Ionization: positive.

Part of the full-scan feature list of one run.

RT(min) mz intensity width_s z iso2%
16.92 549.521 2.4e1 8 - -
16.92 494.478 1.8e1 3 - -
16.92 570.612 1.5e1 4 - -
16.92 653.569 1.2e1 5 - -
16.92 505.460 1.1e1 4 - -
16.93 564.563 4.3e1 4 1 -
16.93 636.650 4.1e1 5 - -
16.93 536.525 3.2e1 6 - -
16.93 565.551 3.2e1 8 - -
16.93 542.574 1.3e1 7 - -
16.93 757.726 7.1e0 4 - -
16.94 591.571 3.3e1 15 - -
16.94 600.567 2.7e1 5 - -
16.94 229.152 1.8e1 6 - -
16.94 572.509 1.8e1 5 - -
16.94 478.468 9.5e0 5 - -
16.94 466.442 6.7e0 3 - -
16.95 610.635 4.0e1 4 - -
16.95 579.580 3.1e1 6 - -
16.95 635.640 2.6e1 4 - -
16.95 512.525 2.4e1 8 - -
16.95 149.030 2.2e1 5 - -
16.95 414.283 1.8e1 6 - -
16.95 712.685 1.7e1 4 - -
16.95 470.468 6.1e0 3 - -
16.95 141.970 5.3e0 3 - -
16.95 567.581 2.5e1 4 - -
16.95 720.733 1.8e1 6 - -
16.95 732.773 1.2e1 2 - -
16.97 182.199 4.1e1 8 - -
16.97 609.619 2.5e1 3 - -
16.97 603.559 2.0e1 5 - -
16.97 527.546 1.3e1 4 - -
16.97 491.440 9.1e0 4 - -
16.98 175.153 2.8e1 3 - -
16.98 623.652 2.5e1 4 - -
16.98 267.188 2.1e1 4 - -
16.98 690.691 1.9e1 3 - -
16.98 561.522 1.6e1 5 - -
16.98 294.178 1.3e1 4 - -
16.98 719.732 1.0e1 4 - -
16.99 360.334 4.3e1 5 - -
17.00 284.194 3.9e1 4 - -
17.00 550.545 2.7e1 3 - -
17.00 158.968 1.0e1 5 - -
17.01 588.544 2.6e1 3 - -
17.01 528.560 1.5e1 3 - -
17.01 509.486 1.2e1 6 - -
17.02 103.959 1.7e1 5 - -
17.02 701.658 1.4e1 5 - -
17.03 607.604 3.7e1 6 - -
17.03 520.489 2.8e1 5 - -
17.03 533.489 2.0e1 5 - -
17.03 105.959 1.2e1 16 - -
17.04 273.171 3.6e1 4 - -
17.04 645.636 2.4e1 6 - -
17.04 129.990 1.7e1 8 - -
17.04 572.548 1.4e1 4 - -
17.05 678.689 4.3e1 9 - -
17.05 690.677 3.4e1 3 - -
17.05 660.647 3.3e1 10 - -
17.05 619.609 3.0e1 3 - -
17.05 628.588 2.8e1 5 - -
17.05 640.582 2.5e1 4 - -
17.05 665.691 2.4e1 3 - -
17.05 569.577 2.1e1 3 - -
17.05 555.587 1.9e1 5 - -
17.05 734.734 1.7e1 5 - -
17.05 640.696 1.2e1 5 - -
17.06 630.608 4.1e1 9 - -
17.06 560.523 3.6e1 6 - -
17.06 651.657 2.8e1 9 - -
17.06 511.507 1.8e1 4 - -
17.06 693.711 1.6e1 4 - -
17.06 680.714 2.2e1 5 - -
17.06 613.555 1.6e1 7 - -
17.07 273.175 4.2e1 11 - -
17.07 650.667 4.0e1 5 - -
17.07 524.529 4.0e1 8 - -
17.07 391.301 3.4e1 7 - -
17.07 577.549 3.1e1 8 - -
17.07 534.514 2.9e1 5 - -
17.07 595.605 2.9e1 7 - -
17.07 561.521 2.7e1 5 - -
17.07 584.617 2.3e1 5 - -
17.07 419.333 1.8e1 3 - -
17.08 642.594 2.8e1 4 - -
17.08 487.377 2.7e1 4 - -
17.08 547.505 2.4e1 8 - -
17.08 573.516 2.2e1 3 - -
17.08 542.582 1.6e1 4 - -
17.08 414.279 1.3e1 4 - -
17.09 603.580 3.8e1 5 - -
17.09 595.614 3.6e1 5 - -
17.09 617.586 3.0e1 4 - -
17.09 703.685 1.5e1 6 - -
17.09 732.732 1.5e1 4 - -
17.09 147.937 9.1e0 6 - -
17.10 621.620 4.1e1 9 - -
17.10 600.561 3.8e1 6 - -
